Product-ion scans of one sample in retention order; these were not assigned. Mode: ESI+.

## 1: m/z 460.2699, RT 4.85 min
119.086 100
135.081 31
251.164 11
107.086 10
120.089 7
69.034 6
187.148 5
145.101 5
121.101 4
95.086 4
129.055 3
133.101 3
175.148 3
111.044 3

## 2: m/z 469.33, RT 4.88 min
121.101 100
109.102 93
95.086 92
69.071 90
251.163 84
145.101 77
83.086 75
187.148 67
107.086 63
123.117 62
81.070 53
133.101 52
301.180 51
119.086 46

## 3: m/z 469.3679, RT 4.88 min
251.164 100
95.086 92
121.101 92
83.086 89
69.071 84
109.101 82
145.101 74
187.148 73
123.117 62
107.086 58
81.070 54
301.180 52
119.086 47
133.101 45

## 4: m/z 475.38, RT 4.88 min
235.169 100
189.164 46
109.101 38
95.086 35
133.101 30
147.117 29
121.101 27
123.117 27
119.086 25
107.086 23
135.117 23
161.133 21
187.148 17
81.070 16

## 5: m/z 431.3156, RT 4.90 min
251.164 100
431.317 79
187.148 62
147.117 54
145.101 54
121.101 48
95.086 37
107.086 36
119.086 36
235.169 34
133.101 33
161.133 32
109.101 31
111.044 31

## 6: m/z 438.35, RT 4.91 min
109.101 100
121.101 67
69.071 66
95.086 47
81.070 40
107.086 40
123.117 38
135.117 33
147.117 30
119.086 30
133.101 26
83.086 25
215.143 24
161.133 23

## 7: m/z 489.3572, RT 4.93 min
121.102 100
109.102 90
95.086 88
107.086 74
135.117 74
123.117 53
133.101 49
69.071 49
119.086 48
147.117 47
81.070 44
161.133 44
63.945 37
93.070 37

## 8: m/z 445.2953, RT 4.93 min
105.034 100
161.133 77
121.101 72
199.148 66
107.086 62
95.086 59
159.117 55
119.086 55
133.101 48
147.117 46
81.071 46
171.117 40
93.070 40
105.070 40

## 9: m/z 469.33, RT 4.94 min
109.101 100
121.101 87
95.086 79
107.086 69
301.180 69
69.071 60
81.070 59
133.101 48
123.117 48
135.117 45
119.086 43
145.101 42
147.117 41
123.081 41

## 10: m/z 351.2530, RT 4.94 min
259.206 100
147.117 95
133.101 94
93.070 92
119.086 75
107.086 73
135.117 68
81.070 66
121.101 64
105.070 62
161.132 59
95.086 53
145.101 46
79.055 43

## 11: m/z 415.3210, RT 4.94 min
119.086 100
255.211 42
173.133 35
397.310 33
121.101 31
133.101 25
95.086 23
211.144 22
107.086 22
159.117 21
175.148 20
161.132 20
147.117 19
203.143 19

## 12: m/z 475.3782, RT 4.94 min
235.169 100
475.378 41
189.164 32
147.117 15
133.101 13
121.101 13
95.086 13
109.101 12
119.086 12
236.172 11
335.257 8
107.086 8
161.132 8
81.070 7

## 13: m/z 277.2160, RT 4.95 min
93.070 100
81.070 70
107.086 66
111.081 64
95.086 58
121.101 54
67.055 54
135.117 50
277.216 48
79.055 46
133.101 40
109.101 39
83.086 39
69.071 36

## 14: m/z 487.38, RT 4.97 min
251.164 100
121.102 73
187.149 60
145.101 59
109.102 51
95.086 49
81.071 48
107.086 48
123.117 46
133.102 39
119.086 36
147.117 36
161.133 35
93.070 31

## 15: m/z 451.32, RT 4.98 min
69.071 100
109.102 99
95.086 71
121.101 67
107.086 62
81.070 48
301.179 47
175.148 40
123.117 38
119.086 37
135.117 35
133.101 35
433.309 34
159.117 30

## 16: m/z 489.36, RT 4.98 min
107.086 100
109.102 94
121.102 88
95.086 65
133.102 61
135.117 61
81.071 59
119.086 52
489.362 51
145.102 50
123.117 50
147.117 48
93.071 43
69.071 42

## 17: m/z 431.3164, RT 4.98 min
251.165 100
187.149 63
145.102 62
147.117 42
121.102 37
119.086 25
133.102 24
161.133 24
205.159 23
107.086 21
95.086 20
109.102 19
105.070 18
159.117 17

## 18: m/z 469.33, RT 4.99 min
109.102 100
121.101 71
69.071 69
81.070 59
95.086 59
107.086 56
133.101 40
123.117 39
147.117 35
159.117 33
135.117 31
119.086 29
301.179 29
93.070 28

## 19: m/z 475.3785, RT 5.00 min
475.378 100
335.258 19
121.101 13
95.086 12
109.102 12
135.117 10
107.086 9
149.096 9
161.133 9
127.112 8
149.132 7
133.101 7
243.174 7
147.117 6

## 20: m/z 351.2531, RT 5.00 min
259.206 100
147.117 98
133.101 90
119.086 84
107.086 72
93.070 71
121.101 70
81.070 64
161.132 63
95.086 63
135.117 63
105.070 62
159.117 47
149.133 46

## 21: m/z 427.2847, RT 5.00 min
301.180 100
121.101 62
273.148 40
95.086 30
109.101 24
107.086 23
251.143 20
93.070 17
135.117 17
133.101 16
119.086 15
81.070 15
391.263 15
302.183 15

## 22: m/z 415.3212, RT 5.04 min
255.211 100
173.133 87
397.311 83
119.086 62
107.086 53
121.101 50
95.086 48
161.133 45
159.117 45
133.101 41
109.102 40
379.300 39
147.117 37
187.148 37

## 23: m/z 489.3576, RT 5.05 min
109.102 100
121.101 86
107.086 71
95.086 66
251.163 62
187.148 59
81.070 54
133.101 54
145.101 53
119.086 52
373.273 50
135.117 46
69.071 46
147.117 46

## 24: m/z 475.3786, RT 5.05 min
475.378 100
335.258 20
109.102 19
95.086 18
121.101 18
107.086 16
161.133 13
123.117 12
149.096 11
135.117 11
119.086 10
147.117 10
69.071 9
127.112 9

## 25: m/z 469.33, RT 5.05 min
109.102 100
121.101 75
95.086 60
107.086 59
119.086 54
81.071 47
133.101 47
69.071 40
147.117 39
123.117 38
159.117 35
135.117 35
145.101 33
93.070 32

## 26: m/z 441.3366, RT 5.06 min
147.117 100
121.101 47
187.148 47
95.086 31
85.065 29
161.132 27
107.086 26
109.101 25
145.101 23
119.086 23
441.336 21
273.185 20
135.117 19
159.117 19

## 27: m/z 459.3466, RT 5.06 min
251.164 100
187.148 56
119.086 43
145.101 43
95.086 38
133.101 37
175.148 37
121.101 35
147.117 28
107.086 25
135.117 23
159.117 22
109.102 22
205.159 22

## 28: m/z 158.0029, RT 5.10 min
125.003 100
106.992 92
115.964 33
97.008 29
117.960 25
78.998 16
128.951 14
74.938 11
55.935 11
76.934 7
135.945 6
102.092 6
133.975 5
135.970 5

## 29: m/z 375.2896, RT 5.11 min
251.164 100
187.148 25
109.102 24
145.101 22
121.101 21
137.060 20
205.159 15
217.159 12
235.169 10
252.167 10
123.117 10
111.044 10
147.117 10
107.086 9

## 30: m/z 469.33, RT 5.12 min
109.101 100
95.086 83
121.101 79
69.071 71
107.086 64
81.070 51
123.117 48
135.117 44
119.086 42
273.185 40
93.070 40
133.101 39
83.086 34
147.117 32

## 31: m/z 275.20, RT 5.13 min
275.200 100
133.101 60
147.117 59
119.086 49
105.070 49
81.070 43
95.086 41
107.086 38
93.070 36
145.101 32
121.101 32
131.086 32
69.070 29
159.117 28

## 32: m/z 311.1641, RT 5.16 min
283.169 100
268.146 25
311.164 24
255.174 21
269.153 21
265.158 18
241.158 14
223.112 14
223.148 13
284.172 13
253.122 12
237.163 12
241.122 11
227.107 10

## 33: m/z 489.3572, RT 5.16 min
109.102 100
121.102 66
107.086 62
95.086 55
119.086 43
64.084 40
145.101 39
81.071 39
147.117 37
133.101 37
69.071 31
123.117 31
135.117 30
159.117 28

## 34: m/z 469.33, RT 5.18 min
109.101 100
95.086 84
121.101 79
123.117 75
69.070 61
107.086 59
81.070 59
123.081 49
119.086 46
83.086 44
133.101 43
135.117 41
173.132 38
159.117 36

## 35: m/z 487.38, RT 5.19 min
121.101 100
107.086 100
123.117 82
109.101 80
81.070 77
95.086 71
69.070 50
133.101 48
119.085 43
135.117 41
161.132 39
147.117 39
145.101 38
93.070 38

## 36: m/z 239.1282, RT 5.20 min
221.117 100
193.123 26
179.107 23
239.128 15
161.096 15
189.091 14
222.121 12
203.107 11
206.094 10
178.099 10
147.081 4
190.098 4
177.091 3
194.126 3

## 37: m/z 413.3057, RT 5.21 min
413.306 100
107.086 56
273.185 51
121.102 36
135.117 28
395.295 21
123.117 19
147.117 19
109.102 19
95.086 19
159.117 18
161.132 16
173.133 16
119.086 15

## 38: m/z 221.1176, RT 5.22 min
221.117 100
193.123 57
161.096 42
179.107 37
189.091 29
206.094 28
178.099 27
203.107 21
133.101 14
147.081 12
190.099 10
119.086 10
175.112 8
151.112 7

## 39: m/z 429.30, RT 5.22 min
429.301 100
291.195 27
121.101 27
121.065 25
149.096 25
95.086 24
109.102 21
107.086 20
311.233 20
259.169 18
147.117 18
119.086 18
135.117 17
161.133 17

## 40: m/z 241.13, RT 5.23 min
222.121 100
194.126 26
223.123 25
180.110 22
162.100 17
190.095 17
179.104 12
204.110 11
207.097 10
84.960 7
161.096 5
195.129 5
191.101 5
162.974 4

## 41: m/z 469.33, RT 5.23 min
109.102 100
95.086 84
121.101 78
107.086 57
69.071 54
119.086 54
81.070 50
123.117 49
133.101 49
147.117 44
159.117 42
135.117 41
145.101 35
63.984 35

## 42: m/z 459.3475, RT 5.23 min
95.086 100
121.101 75
187.148 72
113.096 72
251.162 66
109.102 66
119.086 65
133.101 64
135.117 61
175.148 58
145.101 57
107.086 55
147.117 50
81.070 48

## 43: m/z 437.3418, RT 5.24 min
109.102 100
121.101 83
69.071 78
285.185 75
437.342 75
95.086 64
107.086 57
135.117 46
81.070 44
159.117 39
123.117 37
133.101 36
283.206 35
119.086 35

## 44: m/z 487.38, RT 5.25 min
251.164 100
95.086 77
109.102 72
121.102 68
145.101 62
107.086 61
187.148 60
133.101 54
123.117 53
81.071 51
147.117 47
119.086 45
63.933 44
135.117 41

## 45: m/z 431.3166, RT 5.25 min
251.164 100
187.149 63
145.101 52
147.117 46
121.102 42
107.086 33
161.133 28
109.102 27
95.086 26
119.086 26
133.101 26
111.045 23
205.159 21
63.991 21

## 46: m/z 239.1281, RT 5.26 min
221.117 100
193.123 24
179.107 24
161.096 16
239.128 15
189.091 14
222.121 12
206.094 11
203.107 10
178.099 9
147.080 5
190.098 4
63.993 3
177.091 3

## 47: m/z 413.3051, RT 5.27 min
121.101 100
95.086 96
107.086 65
413.307 64
69.070 61
109.101 60
81.070 57
135.117 57
119.086 55
133.101 52
147.117 45
93.070 43
123.117 39
159.117 38

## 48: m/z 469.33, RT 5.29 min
109.101 100
121.101 83
95.086 77
107.086 64
81.070 59
69.070 51
133.101 49
119.086 48
123.117 44
135.117 39
93.070 39
147.117 39
159.117 38
173.132 35

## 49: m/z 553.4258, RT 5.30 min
95.086 100
81.070 77
145.101 60
107.086 53
109.102 52
171.117 52
157.101 51
67.055 51
133.101 50
119.086 47
185.133 47
121.101 45
159.117 44
173.133 41

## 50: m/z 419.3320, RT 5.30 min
109.102 100
69.071 100
267.175 83
419.331 82
95.086 82
133.101 54
81.070 53
121.102 51
107.086 45
147.117 42
119.086 38
308.213 37
249.164 36
173.132 35

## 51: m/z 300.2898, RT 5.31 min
300.290 100
104.071 61
58.066 36
57.071 15
71.086 11
85.102 6
64.032 3
282.280 2
69.071 2
105.075 2
81.071 1
102.055 1

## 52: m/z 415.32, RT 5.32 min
255.211 100
173.133 80
397.310 80
107.086 74
121.101 72
119.086 49
95.086 48
159.117 46
133.101 43
175.148 41
379.300 40
109.102 38
161.133 38
147.117 37

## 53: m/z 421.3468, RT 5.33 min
69.071 100
83.086 69
109.102 52
309.222 45
95.086 38
81.070 32
121.101 31
107.086 30
197.132 30
123.117 27
57.071 27
183.117 25
421.347 25
251.179 24

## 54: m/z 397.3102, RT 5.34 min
123.117 100
121.101 97
105.070 72
147.117 63
81.070 51
95.086 51
107.086 48
149.132 48
109.101 44
93.070 39
135.117 31
175.148 30
133.101 30
119.086 30

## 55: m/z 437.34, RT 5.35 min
109.102 100
121.101 78
95.086 75
69.071 69
107.086 57
147.117 56
81.070 55
123.117 46
173.132 40
437.343 39
105.070 36
119.086 35
83.086 34
133.101 33

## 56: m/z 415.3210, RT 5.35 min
121.101 100
95.086 49
123.117 48
147.117 46
107.086 39
81.070 37
119.086 31
175.148 31
109.102 30
133.101 27
161.133 27
189.164 25
105.070 25
173.133 24

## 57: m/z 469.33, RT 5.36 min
109.102 100
121.102 48
95.086 45
107.086 35
69.071 30
119.086 30
133.101 29
81.071 28
93.070 26
159.117 22
123.117 22
147.117 21
135.117 21
161.133 20

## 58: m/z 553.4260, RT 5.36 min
81.070 100
95.086 90
67.055 71
133.101 70
171.117 62
109.101 61
107.086 60
145.101 58
119.086 58
185.133 53
131.086 52
159.117 48
69.071 47
121.101 46

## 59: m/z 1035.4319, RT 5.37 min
292.095 100
238.123 25
260.105 13
293.098 9
529.210 4
117.070 2
105.034 2
142.063 2

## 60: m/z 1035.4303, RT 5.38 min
292.094 100
238.123 26
293.098 22
260.104 14
239.126 5
529.210 4
261.108 3
117.070 3
105.034 3
142.063 2

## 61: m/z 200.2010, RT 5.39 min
200.201 100
88.076 23
102.092 14
57.071 10
74.061 6
116.107 5
71.086 5
145.102 2
83.086 2
130.123 1
100.076 1
69.070 1
85.102 1
95.086 1

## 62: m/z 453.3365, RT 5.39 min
109.102 100
81.071 83
69.071 78
95.086 70
301.180 44
121.101 43
107.086 38
123.117 35
133.102 31
119.086 26
147.117 23
135.117 22
259.169 22
453.337 21

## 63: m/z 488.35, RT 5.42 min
109.101 100
121.101 94
107.086 74
95.086 61
69.070 54
81.070 47
119.086 43
189.164 40
133.101 40
93.070 36
147.117 36
135.117 34
145.101 32
161.132 31

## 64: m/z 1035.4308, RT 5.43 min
292.094 100
238.122 24
260.104 16
293.097 10
529.209 4
117.070 2
527.335 2
528.338 2
122.060 2
105.034 2

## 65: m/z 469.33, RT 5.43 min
109.101 100
121.101 82
95.086 78
107.086 69
469.332 65
81.070 59
135.117 50
63.936 46
69.070 46
119.086 45
159.116 45
123.117 43
161.132 42
133.101 39

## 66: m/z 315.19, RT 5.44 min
187.111 100
199.111 10
188.115 9
227.143 8
213.127 7
269.189 5
147.080 5
145.065 4
171.080 4
131.085 3
209.132 3
173.096 2

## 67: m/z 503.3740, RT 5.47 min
503.376 100
109.101 59
121.101 57
107.086 53
95.086 49
147.117 33
135.117 32
119.086 31
81.070 31
161.133 31
133.101 29
149.096 28
363.253 26
69.071 23

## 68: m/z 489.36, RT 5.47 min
121.101 100
109.101 80
95.086 79
107.086 67
133.101 46
119.086 44
81.070 44
123.117 42
93.070 41
147.117 38
235.169 33
161.133 32
135.117 29
159.117 29

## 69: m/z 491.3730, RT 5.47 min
121.101 100
109.101 55
95.086 51
107.086 50
147.117 36
119.086 35
133.101 31
161.133 29
81.070 28
135.117 28
187.148 26
123.117 25
145.101 25
93.070 22

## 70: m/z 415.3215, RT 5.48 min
415.321 100
255.211 74
173.133 63
397.311 56
121.102 52
119.086 44
161.133 43
175.148 39
109.102 36
107.086 35
95.086 35
159.117 35
85.065 34
147.117 29

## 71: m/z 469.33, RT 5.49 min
109.101 100
95.086 96
121.101 91
107.086 75
81.070 63
119.086 62
69.070 53
133.101 51
123.117 50
135.117 47
469.334 47
93.070 44
159.117 44
147.117 43

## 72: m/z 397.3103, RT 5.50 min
69.070 100
121.101 99
397.311 82
107.086 60
95.086 58
379.300 49
109.101 48
147.117 46
173.132 40
81.070 37
161.132 36
119.086 36
159.117 34
135.117 34

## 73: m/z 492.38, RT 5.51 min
121.101 100
109.102 64
95.086 43
123.117 36
107.086 34
81.070 34
147.117 34
161.133 28
133.101 27
119.086 27
175.148 26
135.117 23
187.148 22
105.070 19

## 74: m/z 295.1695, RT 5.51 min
295.169 100
69.071 89
222.103 87
267.174 79
197.133 73
221.096 71
235.112 68
59.050 68
225.127 66
277.159 65
237.127 64
209.132 62
207.117 59
249.164 58

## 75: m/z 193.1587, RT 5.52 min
109.065 100
135.117 89
193.159 88
175.148 79
107.086 45
93.070 41
133.101 41
119.086 41
123.117 33
109.101 32
69.070 31
95.086 30
137.096 30
95.050 29

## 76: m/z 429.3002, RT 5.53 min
161.133 100
121.102 82
107.086 76
147.117 72
119.086 67
95.086 66
133.101 57
109.102 56
105.070 55
135.117 54
93.070 49
175.148 44
69.071 43
203.143 42

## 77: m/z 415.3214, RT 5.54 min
415.321 100
175.148 30
119.086 24
275.201 24
161.132 24
121.101 23
173.133 22
85.065 21
255.211 21
95.086 20
107.086 19
133.101 18
397.311 18
147.117 17

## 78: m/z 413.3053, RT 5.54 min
95.086 100
395.295 90
173.133 82
121.101 74
161.132 67
199.148 65
119.086 65
107.086 60
147.117 59
133.101 58
187.148 57
109.101 57
135.117 57
159.117 55

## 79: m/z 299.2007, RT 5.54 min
213.127 100
188.083 69
299.201 53
281.190 46
121.101 44
211.112 42
159.081 39
225.127 38
95.086 33
173.096 25
109.101 23
69.071 20
161.096 20
189.090 19

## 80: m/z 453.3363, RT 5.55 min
301.180 100
109.102 42
69.071 38
95.086 33
81.070 32
121.101 29
63.933 23
107.086 16
299.201 14
302.183 13
147.117 12
123.117 12
93.070 12
119.086 12

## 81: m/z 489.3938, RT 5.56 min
235.169 100
189.164 40
121.101 36
109.102 30
147.117 29
95.086 24
133.101 23
123.117 23
119.086 21
107.086 21
81.070 17
149.133 16
161.133 15
135.117 14

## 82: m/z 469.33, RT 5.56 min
121.101 100
109.102 97
95.086 80
107.086 79
123.117 71
119.086 66
147.117 61
133.101 58
69.071 54
81.070 52
135.117 52
145.101 50
161.132 45
93.070 45

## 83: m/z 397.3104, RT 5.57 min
69.070 100
121.101 88
397.311 86
95.086 52
107.086 52
109.101 46
379.299 45
133.101 39
93.070 38
119.086 38
135.117 37
329.247 37
81.070 37
161.133 36

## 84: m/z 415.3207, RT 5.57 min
415.320 100
255.211 67
173.132 65
85.065 47
175.148 46
121.101 46
397.310 42
119.086 42
161.132 42
107.086 39
133.101 37
95.086 36
398.314 34
256.214 33

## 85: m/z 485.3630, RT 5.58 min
121.101 100
299.200 83
95.086 79
109.101 70
255.174 66
81.070 62
123.117 61
107.086 60
69.070 58
135.117 56
147.117 48
83.086 47
119.086 45
147.080 39

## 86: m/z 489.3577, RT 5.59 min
121.101 100
109.102 95
95.086 87
403.285 73
189.164 65
119.086 65
107.086 61
235.169 60
147.117 52
133.101 51
385.274 50
81.070 46
161.133 46
135.117 45

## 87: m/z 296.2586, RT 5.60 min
57.071 100
127.112 48
109.102 36
81.070 33
95.086 29
67.055 27
169.122 25
135.117 21
69.071 18
93.070 17
107.086 14
121.101 13
119.086 13
83.086 11

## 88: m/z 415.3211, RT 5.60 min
415.321 100
275.201 28
175.148 28
161.133 23
85.065 23
119.086 22
173.133 22
121.101 21
147.117 18
95.086 17
109.102 17
107.086 17
133.101 17
255.211 17

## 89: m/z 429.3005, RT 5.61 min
249.149 100
147.117 56
119.086 55
107.086 50
161.133 46
121.102 45
133.101 43
95.086 43
109.102 42
203.143 42
135.117 40
161.096 39
383.294 38
175.148 38

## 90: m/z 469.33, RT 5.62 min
109.102 100
121.102 83
95.086 80
69.071 63
107.086 62
81.070 62
83.086 51
119.086 50
123.117 50
135.117 47
93.070 45
147.117 45
63.974 43
133.101 42

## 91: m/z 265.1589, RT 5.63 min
265.159 100
223.112 45
209.096 20
195.117 9
250.135 9
211.112 6
224.116 6
237.164 5
236.120 5
235.112 5
237.128 4
210.102 4
207.117 4
69.071 3

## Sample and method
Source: Euphorbiaceae
Mass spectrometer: Q-Exactive Plus
Preparation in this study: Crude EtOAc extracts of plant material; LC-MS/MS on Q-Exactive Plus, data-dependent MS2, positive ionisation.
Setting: New Caledonia
Material: plant crude extract
Method: Q-Exactive Plus, ddMS2, positive mode
Extract: ethyl acetate
Title: New Caledonian Euphorbiaceae part2
